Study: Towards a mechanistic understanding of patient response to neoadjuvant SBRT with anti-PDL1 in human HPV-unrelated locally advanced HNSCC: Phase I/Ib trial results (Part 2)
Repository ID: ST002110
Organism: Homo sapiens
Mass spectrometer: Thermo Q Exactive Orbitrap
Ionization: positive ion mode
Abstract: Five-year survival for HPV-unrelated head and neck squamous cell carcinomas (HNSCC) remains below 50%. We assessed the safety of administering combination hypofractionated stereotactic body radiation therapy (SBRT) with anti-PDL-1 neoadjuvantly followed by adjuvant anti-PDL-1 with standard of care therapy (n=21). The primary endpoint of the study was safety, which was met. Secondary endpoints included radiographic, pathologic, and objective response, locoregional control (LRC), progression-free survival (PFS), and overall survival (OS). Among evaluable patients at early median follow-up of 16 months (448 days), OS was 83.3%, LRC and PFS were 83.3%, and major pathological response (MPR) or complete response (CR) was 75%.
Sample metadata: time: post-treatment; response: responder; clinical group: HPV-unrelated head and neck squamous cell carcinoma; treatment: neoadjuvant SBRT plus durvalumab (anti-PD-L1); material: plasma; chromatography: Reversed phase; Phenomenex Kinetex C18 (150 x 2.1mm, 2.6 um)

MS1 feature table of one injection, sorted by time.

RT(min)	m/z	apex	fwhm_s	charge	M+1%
0.69	252.971	3.9e5	1	-	-
0.69	212.999	3.6e5	1	-	-
0.69	263.123	3.6e5	2	-	-
0.69	173.078	3.4e5	2	-	-
0.69	245.077	3.0e5	2	-	-
0.69	247.128	2.3e5	1	-	-
0.69	154.050	2.3e5	2	-	-
0.69	96.044	2.3e5	2	-	-
0.69	123.055	2.2e5	2	-	-
0.69	436.041	1.9e5	2	-	-
0.69	272.955	1.9e5	1	-	-
0.69	310.976	1.6e5	1	-	-
0.69	162.076	1.6e5	2	-	-
0.69	149.060	1.5e5	2	-	-
0.69	261.046	1.3e5	2	-	-
0.69	142.086	1.0e5	2	-	-
0.70	435.038	3.2e5	5	-	-
0.70	148.112	2.7e5	3	-	-
0.70	383.964	1.9e5	8	-	-
0.70	159.092	1.8e5	2	-	-
0.70	243.053	1.5e5	3	-	-
0.70	201.087	1.4e5	2	-	-
0.70	472.994	1.2e5	4	-	-
0.70	175.955	3.6e5	1	-	-
0.70	185.983	3.6e5	2	-	-
0.70	135.003	3.5e5	2	-	-
0.70	258.110	3.3e5	4	-	-
0.70	185.128	2.1e5	4	-	-
0.70	261.131	2.1e5	2	-	-
0.70	134.045	1.7e5	4	-	-
0.70	158.922	1.6e5	4	-	-
0.70	239.149	1.4e5	3	-	-
0.70	151.039	1.4e5	2	-	-
0.70	146.081	1.4e5	4	-	-
0.70	324.001	1.3e5	7	-	-
0.70	276.984	8.4e4	2	-	-
0.71	180.086	3.1e5	2	-	-
0.71	570.036	2.0e5	3	-	-
0.71	548.054	1.8e5	3	-	-
0.71	393.979	1.8e5	2	-	-
0.71	405.946	1.7e5	4	-	-
0.71	220.118	1.5e5	4	-	-
0.71	84.057	1.4e5	3	-	-
0.71	122.547	1.4e5	2	-	-
0.71	312.952	8.6e4	2	-	-
0.71	171.100	1.3e5	6	-	-
0.71	112.519	9.5e4	4	-	-
0.71	419.941	8.3e4	5	-	-
0.72	175.511	2.1e5	3	-	-
0.72	698.035	1.2e5	1	-	-
0.72	511.107	1.1e5	4	-	-
0.72	686.069	9.1e4	7	-	-
0.72	438.983	8.7e4	2	-	-
0.72	348.014	7.6e4	3	-	-
0.72	75.044	7.4e4	5	-	-
0.72	86.060	3.4e5	6	-	-
0.72	682.063	2.2e5	6	-	-
0.72	339.037	2.2e5	7	-	-
0.72	191.102	2.0e5	9	-	-
0.72	159.113	7.4e4	4	-	-
0.73	97.076	1.4e5	21	-	-
0.73	899.260	1.3e5	2	-	-
0.73	943.224	1.2e5	2	-	-
0.73	647.127	8.9e4	3	-	-
0.73	608.174	2.3e5	5	-	-
0.73	75.947	1.5e5	4	-	-
0.73	186.539	1.1e5	4	-	-
0.73	75.080	8.8e4	5	-	-
0.73	332.048	8.1e4	6	-	-
0.73	201.984	7.9e4	2	-	-
0.73	685.071	7.8e4	4	-	-
0.73	155.154	6.8e4	2	-	-
0.73	75.945	6.8e4	5	-	-
0.73	631.128	6.8e4	6	-	-
0.73	81.070	6.5e4	2	-	-
0.73	118.050	4.9e4	2	-	-
0.73	94.546	3.6e4	1	-	-
0.74	161.064	2.8e5	8	-	-
0.74	140.011	2.6e5	6	-	-
0.74	75.063	2.3e5	7	-	-
0.74	353.026	1.5e5	6	-	-
0.74	675.079	1.1e5	2	-	-
0.74	406.156	1.0e5	2	-	-
0.74	208.039	5.0e4	5	-	-
0.74	126.091	4.5e4	2	-	-
0.74	210.127	1.6e5	9	-	-
0.74	151.062	7.1e4	2	-	-
0.74	334.082	6.5e4	3	-	-
0.74	199.180	5.3e4	9	-	-
0.75	387.970	1.0e5	7	-	-
0.75	183.996	7.8e4	4	-	-
0.75	214.988	6.7e4	7	-	-
0.75	218.984	6.4e4	4	-	-
0.75	198.910	6.0e4	2	-	-
0.75	219.976	5.2e4	5	-	-
0.75	154.050	5.0e4	3	-	-
0.75	385.991	3.6e5	6	-	-
0.75	379.991	2.1e5	6	-	-
0.75	156.984	1.9e5	5	-	-
0.75	392.982	1.8e5	5	-	-
